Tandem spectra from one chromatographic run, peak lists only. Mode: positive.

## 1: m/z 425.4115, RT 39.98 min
Very strong (> 50 %)	407.3950
Strong (20–50 %)	408.4364
Medium (5–20 %)	393.2453 / 369.3744 / 367.4161 / 366.3083 / 365.2113 / 351.3858 / 341.3835 / 337.3430 / 327.3932
Weak (≤ 5 %)	379.3480 / 323.3205 / 295.3106 / 267.2642 / 257.2547

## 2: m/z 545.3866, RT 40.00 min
Very strong (> 50 %)	527.5175 / 489.3864
Strong (20–50 %)	528.5137 / 500.4654
Medium (5–20 %)	526.6548 / 510.3147 / 509.3376 / 501.5394 / 499.4353 / 488.5331 / 487.5475 / 486.8031 / 485.3896 / 471.4754 / 470.5274 / 457.4105
Weak (≤ 5 %)	537.1305 / 481.6786 / 469.5431 / 461.3684 / 431.3125 / 415.3077 / 384.4268 / 383.3072 / 371.1786 / 369.3793 / 310.2187 / 307.2151

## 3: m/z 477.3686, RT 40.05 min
Very strong (> 50 %)	459.4897
Strong (20–50 %)	460.3400
Medium (5–20 %)	458.6699 / 421.4419 / 419.4414 / 417.4413
Weak (≤ 5 %)	441.4709 / 431.4900 / 415.5101 / 403.3939 / 401.3203 / 391.3549 / 377.3972 / 367.3761 / 365.3434 / 363.2872 / 255.2556 / 221.1917 / 209.2285

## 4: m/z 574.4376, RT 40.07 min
Very strong (> 50 %)	557.4700 / 556.5067
Strong (20–50 %)	555.5676 / 516.5316 / 489.2814 / 487.4128 / 461.4317
Medium (5–20 %)	546.4542 / 542.4661 / 539.4318 / 538.5546 / 537.6011 / 531.4217 / 518.4990 / 515.4141 / 514.3655 / 513.4667 / 511.9071 / 500.3294 / 462.4212 / 444.3202 / 419.4686 / 337.3786 / 319.3299 / 308.2687 / 265.2453 / 237.1719 / 218.1154

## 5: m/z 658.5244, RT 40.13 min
Very strong (> 50 %)	546.5070 / 475.4798
Medium (5–20 %)	641.5811 / 640.5057 / 630.7213
Weak (≤ 5 %)	459.3120 / 138.1279

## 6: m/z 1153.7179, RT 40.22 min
Very strong (> 50 %)	1135.8555
Strong (20–50 %)	1133.8802 / 1121.6448 / 1104.3280 / 1035.6475 / 1019.9700 / 987.7974 / 971.4015 / 893.6975 / 841.7341 / 819.6952 / 691.1322 / 682.3096 / 427.3793
Medium (5–20 %)	998.8881 / 915.9435 / 889.6537 / 871.4684 / 847.9672 / 845.7974 / 845.1516 / 801.8348 / 765.9281 / 685.6195 / 684.8169 / 522.5522 / 503.7812 / 429.3174

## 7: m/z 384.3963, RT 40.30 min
Very strong (> 50 %)	323.3303
Medium (5–20 %)	366.3725
Weak (≤ 5 %)	90.0549

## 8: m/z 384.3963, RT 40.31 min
Very strong (> 50 %)	323.3511
Strong (20–50 %)	367.3788 / 366.3547
Medium (5–20 %)	356.4387 / 324.3224
Weak (≤ 5 %)	342.3508

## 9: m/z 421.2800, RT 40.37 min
Very strong (> 50 %)	403.4719 / 350.2540 / 309.1867
Strong (20–50 %)	321.1982 / 308.2010
Medium (5–20 %)	404.4831 / 402.4565 / 385.3984 / 361.3661 / 351.3212 / 322.2766 / 295.3583 / 277.2057 / 276.1929 / 155.0365 / 137.0871 / 136.0217
Weak (≤ 5 %)	305.3181 / 275.2064 / 251.2276

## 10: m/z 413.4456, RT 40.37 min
Very strong (> 50 %)	301.1410
Strong (20–50 %)	189.0159
Medium (5–20 %)	395.4045 / 395.3322 / 366.3732 / 310.3122 / 175.1107 / 171.0051 / 129.0545 / 111.0438 / 95.0858
Weak (≤ 5 %)	353.3621 / 353.2638 / 327.3409 / 325.1594 / 302.1440 / 298.3104 / 294.3161 / 245.1542 / 203.1429 / 135.0808 / 125.0596 / 123.1169 / 121.1027 / 109.1009 / 101.0597

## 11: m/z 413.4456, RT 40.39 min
Very strong (> 50 %)	395.4098 / 366.4544
Strong (20–50 %)	396.3505 / 353.2850 / 301.2548
Medium (5–20 %)	397.3101 / 381.3894 / 379.4009 / 372.3451 / 371.3743 / 367.3873 / 357.4342 / 355.4397 / 354.3223 / 329.3937 / 325.3016 / 313.0974 / 302.2774 / 287.3022 / 283.2359 / 281.2443 / 273.2958 / 271.2950 / 255.2899 / 245.2380 / 215.2408 / 203.2008 / 129.1634

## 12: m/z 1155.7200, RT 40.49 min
Very strong (> 50 %)	1068.7317 / 821.5702
Strong (20–50 %)	1137.7286 / 1121.9274 / 1117.7145 / 1095.7830 / 1023.0372 / 989.7345 / 943.7810 / 901.6207 / 857.6182 / 833.9177 / 766.7344 / 749.2087 / 558.5835 / 451.3788 / 419.3289
Medium (5–20 %)	1070.0460 / 1064.9508 / 1012.6312 / 797.8551 / 792.9163 / 792.0680 / 734.8027 / 590.9827 / 550.2871 / 319.1748 / 257.7545

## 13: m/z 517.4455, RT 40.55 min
Very strong (> 50 %)	405.3302
Medium (5–20 %)	502.4668 / 363.3506
Weak (≤ 5 %)	499.4638 / 445.4622

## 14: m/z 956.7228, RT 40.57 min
Very strong (> 50 %)	255.2335 / 227.1946
Medium (5–20 %)	939.8951 / 387.3115 / 359.3664
Weak (≤ 5 %)	939.1584 / 299.3736 / 271.3174

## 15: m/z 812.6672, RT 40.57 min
Very strong (> 50 %)	207.9977
Strong (20–50 %)	605.5486 / 184.0731
Medium (5–20 %)	627.5314 / 120.9660
Weak (≤ 5 %)	110.0213

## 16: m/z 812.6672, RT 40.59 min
Very strong (> 50 %)	487.3593
Strong (20–50 %)	627.6442 / 326.3237
Medium (5–20 %)	725.5286 / 714.6976 / 605.6438 / 431.2572 / 207.9508
Weak (≤ 5 %)	794.6149 / 753.6184

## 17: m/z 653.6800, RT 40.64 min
Very strong (> 50 %)	327.3705
Strong (20–50 %)	328.3686 / 326.3616
Medium (5–20 %)	635.5825 / 597.3129 / 255.2025
Weak (≤ 5 %)	636.5542 / 621.5931 / 283.3098

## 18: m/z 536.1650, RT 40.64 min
Very strong (> 50 %)	299.0616 / 281.0509
Strong (20–50 %)	415.0362 / 344.9759 / 149.0448
Medium (5–20 %)	359.0282 / 341.0174 / 239.0945 / 223.0633 / 221.0839 / 167.0553
Weak (≤ 5 %)	326.9653 / 225.0428

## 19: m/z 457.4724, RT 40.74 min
Very strong (> 50 %)	439.3531 / 401.2107
Strong (20–50 %)	440.4091 / 397.3468
Medium (5–20 %)	438.7076 / 425.4343 / 422.2622 / 421.3934 / 415.4787 / 411.2781 / 402.2373 / 399.4002 / 398.3606 / 383.1884 / 373.2499 / 372.3314 / 369.2005 / 345.2950 / 331.2483 / 329.3644 / 326.3005 / 325.1983 / 271.1281 / 247.1845 / 229.1196 / 219.1764 / 203.1854 / 149.1669

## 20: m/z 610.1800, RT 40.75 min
Very strong (> 50 %)	355.0695
Strong (20–50 %)	299.0615 / 285.0094 / 239.0946 / 221.0840 / 149.0447
Medium (5–20 %)	418.9949 / 415.0361 / 400.9845 / 344.9763 / 281.0509 / 266.9988 / 167.0553
Weak (≤ 5 %)	225.0427

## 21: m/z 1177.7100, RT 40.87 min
Very strong (> 50 %)	886.6121
Strong (20–50 %)	885.6095
Medium (5–20 %)	1177.7091 / 1133.7196 / 884.6071
Weak (≤ 5 %)	1159.6805

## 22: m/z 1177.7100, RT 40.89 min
Very strong (> 50 %)	886.7466
Strong (20–50 %)	885.7554
Medium (5–20 %)	1159.9603 / 884.7738

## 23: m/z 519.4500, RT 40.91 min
Very strong (> 50 %)	407.3676 / 406.3958
Strong (20–50 %)	504.5139
Medium (5–20 %)	503.4911 / 501.4952 / 405.3896 / 365.3584 / 364.3659 / 363.3849
Weak (≤ 5 %)	502.4930 / 463.4411 / 408.0945

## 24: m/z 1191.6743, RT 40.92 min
Very strong (> 50 %)	900.5797 / 884.6046 / 542.2990 / 261.0277
Strong (20–50 %)	279.0384
Medium (5–20 %)	1191.6763 / 1147.6906 / 392.2469 / 380.2470 / 321.0489 / 170.9964
Weak (≤ 5 %)	440.2637

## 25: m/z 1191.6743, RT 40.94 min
Very strong (> 50 %)	900.7296
Strong (20–50 %)	884.7617
Medium (5–20 %)	1173.8600 / 780.6488 / 542.4139
Weak (≤ 5 %)	901.4205

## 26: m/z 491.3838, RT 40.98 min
Very strong (> 50 %)	473.4415
Strong (20–50 %)	433.4287
Medium (5–20 %)	483.0808 / 474.1462 / 459.5371 / 455.5463 / 435.3443 / 434.3519 / 431.4163 / 417.3939 / 389.4693 / 378.3860
Weak (≤ 5 %)	463.5216 / 447.4870 / 403.3852 / 379.4617 / 375.4293 / 365.4077 / 349.3260 / 347.3881 / 271.2223 / 179.2322 / 151.0442 / 123.0939

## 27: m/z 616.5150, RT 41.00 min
Very strong (> 50 %)	599.4601 / 598.4718 / 558.6246
Strong (20–50 %)	607.6597 / 581.5416 / 557.5705 / 556.4399 / 476.4778
Medium (5–20 %)	600.0852 / 580.4293 / 573.5400 / 571.6231 / 561.4880 / 560.5749 / 553.5793 / 538.6459 / 529.8298 / 508.7708 / 503.6096 / 475.5287 / 453.4861 / 420.1570 / 385.8431 / 360.0553 / 359.2485 / 331.2745 / 314.3768 / 141.1241

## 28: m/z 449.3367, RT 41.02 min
Very strong (> 50 %)	431.3976
Medium (5–20 %)	433.2552 / 432.3797 / 419.4205 / 417.4809 / 413.5030 / 403.4518 / 393.3708 / 392.4473 / 391.4378 / 389.3347 / 291.2776 / 123.0911
Weak (≤ 5 %)	365.4396 / 361.4340 / 349.2879 / 347.4098 / 337.3691 / 335.3485 / 309.3105 / 263.2418

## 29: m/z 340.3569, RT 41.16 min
Very strong (> 50 %)	323.3647 / 322.2885 / 268.2709
Strong (20–50 %)	311.3476 / 296.3448
Medium (5–20 %)	305.3115 / 304.3453 / 298.2805 / 294.3425 / 283.2784 / 282.2733 / 281.1472 / 280.2603 / 269.0726 / 253.2499 / 225.2763 / 197.2221 / 168.1815 / 141.0968 / 111.1024 / 98.1352
Weak (≤ 5 %)	270.3183

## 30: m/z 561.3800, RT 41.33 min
Very strong (> 50 %)	543.5768
Medium (5–20 %)	544.5450 / 542.6555 / 529.5142 / 526.6169 / 525.6376 / 505.3630 / 501.5720 / 487.5502 / 477.6592 / 475.0772 / 449.4259 / 448.4659 / 407.4755 / 325.3770
Weak (≤ 5 %)	531.6155 / 518.4188 / 517.3362 / 515.6613 / 502.3236 / 485.4475 / 473.7597 / 411.1718 / 403.7897 / 391.4021 / 377.4325 / 361.3592 / 265.2780

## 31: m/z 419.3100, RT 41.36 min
Very strong (> 50 %)	275.1254
Strong (20–50 %)	401.3738 / 293.1711 / 148.9421 / 127.0840
Medium (5–20 %)	289.1958 / 85.1075
Weak (≤ 5 %)	363.3091 / 273.9731 / 71.0744

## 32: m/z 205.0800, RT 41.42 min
Very strong (> 50 %)	149.0741
Strong (20–50 %)	161.1911 / 135.1810
Medium (5–20 %)	195.0349 / 190.2328 / 187.2199 / 164.1129 / 163.1399 / 145.1889 / 123.1278 / 109.1303
Weak (≤ 5 %)	119.1036 / 107.0607 / 99.1352 / 59.9825

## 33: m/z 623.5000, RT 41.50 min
Very strong (> 50 %)	339.3312
Strong (20–50 %)	605.4516 / 337.3241 / 286.2070
Medium (5–20 %)	606.6896 / 567.4937 / 565.6639 / 563.5120 / 547.5590 / 267.1201
Weak (≤ 5 %)	587.6663 / 535.5298 / 503.4470 / 469.4028 / 393.4540 / 355.3113 / 269.2429

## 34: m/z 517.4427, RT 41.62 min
Very strong (> 50 %)	405.3679
Medium (5–20 %)	502.4998 / 363.3792
Weak (≤ 5 %)	445.4470

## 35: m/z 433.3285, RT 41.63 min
Very strong (> 50 %)	289.1045 / 275.1806 / 141.1075 / 127.1043
Strong (20–50 %)	415.4055 / 323.0006 / 320.9707 / 307.2226 / 293.2767
Medium (5–20 %)	416.3805 / 377.4037 / 375.3550 / 349.4232 / 318.9791 / 274.1629 / 210.9702 / 149.0438 / 99.0643 / 85.1152
Weak (≤ 5 %)	397.4872 / 387.4563 / 373.3080 / 290.1414 / 279.3123

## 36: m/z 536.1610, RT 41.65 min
Very strong (> 50 %)	299.0612 / 281.0506 / 149.0446
Strong (20–50 %)	415.0357 / 344.9756
Medium (5–20 %)	359.0279 / 341.0172 / 326.9649 / 239.0943 / 225.0423 / 223.0631 / 221.0837 / 167.0552

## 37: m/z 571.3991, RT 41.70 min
Very strong (> 50 %)	553.6217
Strong (20–50 %)	563.1163 / 554.4856 / 552.5948 / 515.4219 / 513.2457 / 371.2870
Medium (5–20 %)	539.5403 / 527.5085 / 514.3145 / 511.3925 / 497.2697 / 469.4769 / 440.6771 / 372.3230 / 369.2500 / 325.2681
Weak (≤ 5 %)	562.0275 / 536.5110 / 483.2318 / 441.3443 / 439.2935 / 437.9765 / 387.3786 / 339.3966 / 311.2845 / 298.1756 / 215.1450

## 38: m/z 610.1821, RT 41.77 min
Very strong (> 50 %)	355.0696 / 285.0095
Strong (20–50 %)	400.9846 / 299.0616 / 281.0510 / 239.0946 / 221.0841 / 149.0448
Medium (5–20 %)	418.9950 / 415.0363 / 344.9763 / 266.9987 / 225.0427 / 167.0554
Weak (≤ 5 %)	359.0288 / 326.9646 / 268.9783

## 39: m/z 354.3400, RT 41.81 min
Very strong (> 50 %)	296.3274
Medium (5–20 %)	336.3168 / 322.3582 / 296.9471 / 282.2956
Weak (≤ 5 %)	337.3359 / 295.3506

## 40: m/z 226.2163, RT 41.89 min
Very strong (> 50 %)	167.2117
Strong (20–50 %)	209.1587 / 208.2465
Medium (5–20 %)	184.1370 / 168.1912 / 150.1721 / 123.1651

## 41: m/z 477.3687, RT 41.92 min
Very strong (> 50 %)	459.4099
Strong (20–50 %)	460.4304
Medium (5–20 %)	421.4453 / 419.4375 / 417.4072
Weak (≤ 5 %)	442.5067 / 418.3576 / 403.2349 / 391.4645

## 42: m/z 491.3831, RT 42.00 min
Very strong (> 50 %)	473.4599
Medium (5–20 %)	482.9383 / 474.4089 / 472.6856 / 455.4579 / 445.5031 / 435.0910 / 433.4070 / 431.3719 / 417.4805 / 403.4108
Weak (≤ 5 %)	463.5539 / 459.5506 / 456.2863 / 419.4934 / 405.6743 / 399.3331 / 393.3923 / 165.1784 / 123.0749

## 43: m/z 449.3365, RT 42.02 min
Very strong (> 50 %)	431.4301
Medium (5–20 %)	433.2387 / 432.2815 / 413.4814 / 393.3570 / 389.3815 / 361.3282 / 323.3807 / 123.1148
Weak (≤ 5 %)	421.5157 / 403.4377 / 375.3468 / 337.4143 / 281.3334 / 277.2621 / 165.1823 / 151.1840 / 109.1284

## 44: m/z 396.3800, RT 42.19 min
Very strong (> 50 %)	378.3990 / 268.2714
Medium (5–20 %)	379.3717 / 368.4483 / 338.3592 / 284.2856 / 129.0954 / 111.0405
Weak (≤ 5 %)	360.3958 / 354.4033 / 340.3132 / 326.2943 / 298.3332

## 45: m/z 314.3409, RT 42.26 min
Very strong (> 50 %)	297.2579
Medium (5–20 %)	297.9215 / 294.3618 / 272.2473 / 268.2850 / 254.0669 / 202.8443 / 202.1194 / 201.0824
Weak (≤ 5 %)	284.8969 / 273.2640 / 270.0141 / 250.2126 / 243.9297 / 227.2746 / 187.1958 / 177.2096 / 168.9341 / 95.0999

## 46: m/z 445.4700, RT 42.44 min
Very strong (> 50 %)	429.0864 / 314.3849 / 132.0912
Strong (20–50 %)	427.4064
Medium (5–20 %)	307.2320
Weak (≤ 5 %)	389.3430 / 328.3795 / 315.2047

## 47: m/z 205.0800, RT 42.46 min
Very strong (> 50 %)	164.0265 / 149.1745 / 147.0793 / 145.1557 / 135.1360
Strong (20–50 %)	177.1930 / 159.1807 / 133.1234 / 97.9490
Medium (5–20 %)	182.1154 / 177.8428 / 165.0742 / 97.0644 / 84.9831 / 84.0598 / 67.0010

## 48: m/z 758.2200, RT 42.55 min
Very strong (> 50 %)	184.0730
Strong (20–50 %)	299.0613
Medium (5–20 %)	503.1060 / 429.0880 / 415.0358 / 359.0278 / 355.0692 / 341.0172 / 281.0507 / 239.0946 / 225.0426 / 221.0838 / 149.0446
Weak (≤ 5 %)	167.0554

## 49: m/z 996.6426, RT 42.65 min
Very strong (> 50 %)	978.7252
Strong (20–50 %)	979.9117 / 951.6433 / 937.8376 / 911.7245 / 865.5448 / 864.1736 / 834.3801 / 829.9464 / 821.5898 / 715.2271 / 536.7461
Medium (5–20 %)	965.5336 / 958.9568 / 958.2560 / 934.5107 / 921.1311 / 885.4534 / 820.6145 / 819.9447 / 750.8845 / 737.8611 / 667.5828 / 644.6046 / 547.6653 / 429.5139 / 343.2942 / 285.2672

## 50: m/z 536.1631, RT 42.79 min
Very strong (> 50 %)	299.0614 / 281.0508
Strong (20–50 %)	415.0359 / 149.0447
Medium (5–20 %)	359.0279 / 344.9758 / 341.0174 / 239.0946 / 223.0631 / 221.0838 / 167.0552
Weak (≤ 5 %)	326.9648 / 225.0425 / 104.1070

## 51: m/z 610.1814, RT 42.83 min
Very strong (> 50 %)	355.0694
Strong (20–50 %)	299.0614 / 285.0092 / 221.0839
Medium (5–20 %)	418.9946 / 415.0361 / 400.9842 / 283.2629 / 281.0508 / 255.2314 / 239.0944 / 227.2000 / 149.0447
Weak (≤ 5 %)	344.9760 / 284.2663 / 167.0552

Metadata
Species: Homo sapiens
MS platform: LTQ Orbitrap Velos
Preparation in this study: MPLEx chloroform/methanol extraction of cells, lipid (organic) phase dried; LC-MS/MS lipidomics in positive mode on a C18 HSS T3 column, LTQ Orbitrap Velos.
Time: 12 h
Method: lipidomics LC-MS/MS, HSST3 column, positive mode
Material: primary lung fibroblasts
Treatment: icMERS-CoV infection
Title: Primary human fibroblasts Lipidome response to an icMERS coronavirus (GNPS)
